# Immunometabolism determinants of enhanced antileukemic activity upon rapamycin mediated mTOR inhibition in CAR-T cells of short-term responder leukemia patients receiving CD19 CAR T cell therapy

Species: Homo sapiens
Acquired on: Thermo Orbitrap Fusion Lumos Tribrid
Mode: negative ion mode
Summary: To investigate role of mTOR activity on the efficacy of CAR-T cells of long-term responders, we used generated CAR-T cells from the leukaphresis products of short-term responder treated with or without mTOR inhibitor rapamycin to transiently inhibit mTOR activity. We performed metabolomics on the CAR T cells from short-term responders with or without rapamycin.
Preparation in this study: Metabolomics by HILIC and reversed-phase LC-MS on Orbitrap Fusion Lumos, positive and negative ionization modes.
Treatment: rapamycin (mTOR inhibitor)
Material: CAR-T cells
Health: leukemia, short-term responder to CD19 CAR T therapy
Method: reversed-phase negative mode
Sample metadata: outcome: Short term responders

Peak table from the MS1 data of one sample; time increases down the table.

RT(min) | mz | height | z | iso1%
1.79 | 414.9294 | 8.3e4 | - | -
1.79 | 266.0336 | 7.9e4 | - | -
1.79 | 546.9415 | 7.7e4 | - | -
1.79 | 133.9975 | 7.6e4 | - | -
1.79 | 281.9377 | 7.6e4 | - | -
1.79 | 508.9205 | 7.6e4 | - | -
1.79 | 131.0320 | 7.5e4 | - | -
1.80 | 456.0094 | 6.9e5 | 1 | 23
1.80 | 203.9665 | 6.7e5 | - | -
1.80 | 345.9335 | 6.1e5 | 1 | 10
1.80 | 435.0142 | 5.7e5 | 1 | 16
1.80 | 177.0344 | 5.0e5 | - | -
1.80 | 217.0268 | 5.0e5 | 1 | 9
1.80 | 442.0138 | 5.0e5 | 1 | 14
1.80 | 316.9522 | 4.9e5 | 1 | 15
1.80 | 247.9565 | 4.5e5 | 2 | 16
1.80 | 291.9668 | 4.4e5 | - | -
1.80 | 443.0027 | 4.3e5 | - | -
1.80 | 435.0614 | 4.2e5 | 1 | 13
1.80 | 662.0432 | 4.1e5 | 1 | 34
1.80 | 543.9340 | 4.0e5 | 1 | 29
1.80 | 447.0171 | 3.8e5 | 1 | 13
1.80 | 263.0323 | 3.6e5 | - | -
1.80 | 165.9873 | 3.3e5 | - | -
1.80 | 692.9728 | 3.3e5 | 1 | 48
1.80 | 256.9722 | 3.2e5 | - | -
1.80 | 541.9857 | 3.1e5 | 1 | 29
1.80 | 518.9021 | 3.1e5 | - | -
1.80 | 176.0282 | 2.8e5 | - | -
1.80 | 144.9902 | 2.7e5 | - | -
1.80 | 151.0552 | 2.5e5 | - | -
1.80 | 330.9727 | 2.3e5 | - | -
1.80 | 409.0543 | 2.3e5 | 1 | 15
1.80 | 289.9677 | 2.3e5 | - | -
1.80 | 558.1029 | 2.2e5 | - | -
1.80 | 470.4646 | 2.2e5 | 2 | 46
1.80 | 640.0615 | 2.2e5 | 1 | 46
1.80 | 132.0383 | 2.2e5 | - | -
1.80 | 563.9674 | 2.1e5 | 1 | 26
1.80 | 111.0089 | 2.1e5 | - | -
1.80 | 594.8977 | 2.1e5 | 1 | 27
1.80 | 684.0249 | 2.0e5 | 1 | 31
1.80 | 412.0732 | 2.0e5 | - | -
1.80 | 196.0434 | 1.8e5 | - | -
1.80 | 513.0043 | 1.8e5 | 1 | 30
1.80 | 265.9669 | 1.8e5 | - | -
1.80 | 468.9989 | 1.7e5 | - | -
1.80 | 631.1135 | 1.7e5 | - | -
1.80 | 499.9286 | 1.6e5 | 1 | 34
1.80 | 159.9768 | 1.6e5 | - | -
1.80 | 292.0131 | 1.6e5 | - | -
1.80 | 133.0446 | 1.4e5 | - | -
1.80 | 295.9665 | 1.3e5 | - | -
1.80 | 440.0146 | 1.3e5 | - | -
1.80 | 456.9958 | 1.2e5 | - | -
1.80 | 187.9728 | 1.2e5 | - | -
1.80 | 487.9254 | 1.2e5 | 1 | 27
1.80 | 186.9857 | 1.2e5 | - | -
1.80 | 429.0440 | 1.1e5 | - | -
1.80 | 463.9955 | 1.1e5 | - | -
1.80 | 695.9809 | 1.1e5 | - | -
1.80 | 204.9744 | 1.1e5 | - | -
1.80 | 643.0695 | 1.0e5 | - | -
1.80 | 525.9236 | 9.8e4 | - | -
1.80 | 286.9409 | 9.4e4 | - | -
1.80 | 292.9757 | 8.6e4 | - | -
1.80 | 151.9636 | 8.2e4 | - | -
1.80 | 464.9841 | 8.0e4 | - | -
1.80 | 534.9865 | 7.9e4 | - | -
1.80 | 322.9249 | 7.8e4 | - | -
1.80 | 533.0377 | 7.7e4 | - | -
1.81 | 439.9839 | 4.4e5 | 1 | 20
1.81 | 487.9727 | 2.4e5 | 1 | 23
1.81 | 532.8970 | 1.6e5 | 1 | 30
1.81 | 161.9925 | 1.2e5 | - | -
1.81 | 337.9520 | 9.6e4 | - | -
1.81 | 232.9699 | 9.2e4 | - | -
1.82 | 249.9721 | 5.2e5 | - | -
1.82 | 248.9645 | 9.0e4 | - | -
1.82 | 104.9282 | 8.6e4 | - | -
1.82 | 596.8460 | 7.9e4 | - | -
1.82 | 395.8876 | 7.7e4 | - | -
1.83 | 292.9559 | 2.1e5 | - | -
1.83 | 103.9203 | 1.8e5 | - | -
1.83 | 239.9433 | 1.5e5 | - | -
1.83 | 122.8942 | 1.3e5 | - | -
1.83 | 318.9523 | 1.0e5 | - | -
1.83 | 519.9085 | 8.6e4 | - | -
1.83 | 205.9822 | 7.5e4 | - | -
1.84 | 393.8872 | 4.0e5 | - | -
1.84 | 289.9370 | 2.5e5 | - | -
1.84 | 285.0144 | 2.3e5 | - | -
1.84 | 277.9674 | 1.6e5 | - | -
1.84 | 278.9974 | 1.2e5 | - | -
1.84 | 367.9153 | 1.1e5 | - | -
1.84 | 195.0645 | 1.0e5 | - | -
1.84 | 349.8970 | 9.4e4 | - | -
1.84 | 428.8558 | 7.6e4 | - | -
1.85 | 387.8742 | 9.3e4 | - | -
1.86 | 438.8848 | 4.0e5 | - | -
1.86 | 506.8717 | 1.6e5 | - | -
1.86 | 350.9047 | 1.5e5 | - | -
1.86 | 151.0262 | 1.1e5 | - | -
1.86 | 401.8950 | 9.0e4 | - | -
1.88 | 112.9797 | 5.4e5 | - | -
1.88 | 114.9894 | 5.1e5 | - | -
1.89 | 361.9495 | 5.6e5 | 1 | 9
1.90 | 112.9927 | 4.1e5 | - | -
1.90 | 112.9780 | 3.3e5 | - | -
1.90 | 112.9939 | 2.2e5 | - | -
1.90 | 331.0199 | 1.6e5 | - | -
1.90 | 468.1295 | 8.9e4 | - | -
1.90 | 309.8797 | 8.3e4 | - | -
1.93 | 402.8987 | 7.1e5 | 1 | 11
1.93 | 575.8632 | 6.3e5 | 1 | 11
1.93 | 384.9356 | 5.9e5 | - | -
1.93 | 303.9136 | 5.3e5 | 1 | 7
1.93 | 538.8734 | 4.9e5 | 1 | 14
1.93 | 478.9224 | 4.4e5 | 1 | 10
1.93 | 371.9010 | 3.7e5 | - | -
1.93 | 692.7910 | 3.1e5 | 1 | 19
1.93 | 828.7657 | 2.9e5 | 1 | 20
1.93 | 396.8912 | 2.6e5 | - | -
1.93 | 382.9402 | 2.5e5 | - | -
1.93 | 547.8683 | 2.1e5 | - | -
1.93 | 505.8801 | 1.7e5 | - | -
1.93 | 410.9353 | 1.5e5 | - | -
1.93 | 154.9738 | 1.5e5 | - | -
1.93 | 258.9158 | 1.4e5 | - | -
1.93 | 532.8659 | 1.4e5 | - | -
1.93 | 398.8867 | 1.3e5 | - | -
1.93 | 683.8435 | 1.3e5 | - | -
1.93 | 266.9237 | 1.3e5 | - | -
1.93 | 624.8034 | 1.2e5 | - | -
1.93 | 378.9185 | 1.2e5 | - | -
1.93 | 520.9103 | 1.2e5 | - | -
1.93 | 409.8983 | 1.2e5 | - | -
1.93 | 674.8487 | 1.1e5 | - | -
1.93 | 489.8708 | 1.1e5 | - | -
1.93 | 565.8344 | 1.0e5 | - | -
1.93 | 310.9020 | 9.5e4 | - | -
1.93 | 335.8741 | 9.5e4 | - | -
1.93 | 760.7784 | 9.4e4 | - | -
1.93 | 334.9113 | 9.3e4 | - | -
1.93 | 326.9033 | 8.7e4 | - | -
1.93 | 397.8259 | 8.6e4 | - | -
1.93 | 328.9038 | 8.5e4 | - | -
1.93 | 711.8380 | 7.9e4 | - | -
1.93 | 427.8642 | 7.7e4 | - | -
1.93 | 498.9158 | 7.7e4 | - | -
1.93 | 158.9911 | 7.5e4 | - | -
1.93 | 400.9037 | 7.4e4 | - | -
1.94 | 353.8405 | 6.7e5 | 1 | 5
1.94 | 212.9108 | 6.6e5 | - | -
1.94 | 343.9061 | 3.5e5 | - | -
1.94 | 180.9733 | 2.7e5 | - | -
1.94 | 394.8905 | 2.5e5 | - | -
1.94 | 361.8724 | 2.3e5 | 1 | 19
1.94 | 333.8774 | 2.3e5 | - | -
1.94 | 152.9782 | 1.9e5 | - | -
1.94 | 362.9409 | 1.5e5 | 1 | 18
1.94 | 437.8931 | 9.6e4 | - | -
1.94 | 210.9625 | 9.4e4 | - | -
1.94 | 213.9111 | 9.0e4 | - | -
1.94 | 260.9162 | 7.8e4 | - | -
1.95 | 275.9185 | 2.9e5 | - | -
1.97 | 273.8272 | 5.1e5 | - | -
1.97 | 277.8211 | 1.5e5 | - | -
1.97 | 290.0883 | 1.5e5 | 1 | 12
1.97 | 293.8849 | 1.0e5 | - | -
1.99 | 275.8241 | 4.5e5 | - | -
1.99 | 283.8559 | 2.1e5 | - | -
1.99 | 366.8931 | 1.6e5 | - | -
1.99 | 235.9679 | 1.5e5 | - | -
1.99 | 264.0102 | 1.3e5 | - | -
1.99 | 285.8530 | 1.3e5 | - | -
1.99 | 346.0694 | 1.1e5 | - | -
1.99 | 333.8386 | 1.1e5 | - | -
1.99 | 408.9327 | 9.1e4 | - | -
2.00 | 279.0598 | 4.3e5 | 1 | 11
2.00 | 309.9895 | 2.5e5 | - | -
2.00 | 376.9990 | 2.1e5 | 1 | 16
2.00 | 340.9453 | 2.0e5 | - | -
2.00 | 322.9403 | 1.6e5 | - | -
2.00 | 247.9942 | 1.4e5 | - | -
2.00 | 398.9810 | 1.3e5 | 1 | 30
2.00 | 298.8827 | 1.3e5 | 1 | 17
2.00 | 228.9679 | 1.1e5 | - | -
2.00 | 257.9932 | 1.0e5 | - | -
2.00 | 281.9735 | 9.3e4 | - | -
2.00 | 368.8902 | 8.8e4 | - | -
2.00 | 217.9313 | 8.7e4 | - | -
2.00 | 457.8730 | 8.4e4 | - | -
2.00 | 278.9236 | 8.2e4 | - | -
2.01 | 227.9604 | 4.8e5 | 1 | 5
2.01 | 288.8769 | 2.6e5 | - | -
2.01 | 290.8740 | 2.6e5 | - | -
2.01 | 262.9289 | 2.4e5 | - | -
2.01 | 185.9940 | 2.0e5 | - | -
2.01 | 267.9531 | 1.9e5 | - | -
